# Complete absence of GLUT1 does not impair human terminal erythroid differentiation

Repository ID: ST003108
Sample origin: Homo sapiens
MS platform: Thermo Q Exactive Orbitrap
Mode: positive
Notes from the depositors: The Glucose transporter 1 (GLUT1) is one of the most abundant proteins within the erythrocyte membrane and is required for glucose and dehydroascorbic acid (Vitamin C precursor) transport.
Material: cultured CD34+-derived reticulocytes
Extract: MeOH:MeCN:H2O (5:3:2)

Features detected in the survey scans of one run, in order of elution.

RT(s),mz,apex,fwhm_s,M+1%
40,234.0250,7.8e4,8,-
40,509.9692,7.7e4,3,-
40,450.1410,6.9e4,3,-
40,126.0551,5.2e4,3,-
40,236.9980,2.7e5,3,-
40,230.9900,2.5e5,1,-
40,178.1226,2.2e5,1,-
40,113.0002,1.9e5,5,-
40,173.0210,1.6e5,7,-
40,140.0107,1.4e5,5,-
40,384.7712,1.4e5,2,-
40,450.0316,1.1e5,2,-
40,256.0801,1.1e5,1,-
40,247.1664,9.6e4,1,-
40,463.9432,8.8e4,2,-
40,163.0601,8.8e4,4,-
40,298.9927,8.6e4,4,-
40,604.1384,8.2e4,1,-
40,710.2200,8.0e4,1,-
40,225.0157,7.2e4,3,-
40,388.0225,5.9e4,3,-
40,419.9700,5.6e4,5,-
40,319.0719,5.1e4,3,-
40,249.9989,9.7e4,7,-
40,828.4224,8.1e4,2,-
40,403.9965,7.4e4,5,-
41,174.8959,2.6e5,6,-
41,195.0029,2.1e5,7,-
41,87.0448,5.7e4,2,-
41,100.9890,5.4e4,6,-
41,171.0052,4.4e4,8,-
41,246.7840,3.2e4,2,-
41,192.9872,1.4e5,6,-
41,216.8806,7.0e4,2,-
41,253.9699,5.1e4,3,-
41,150.0138,3.9e4,2,-
41,194.1023,3.8e4,4,-
41,392.9787,3.4e4,2,-
41,278.8807,7.5e4,6,-
41,216.9847,7.1e4,7,-
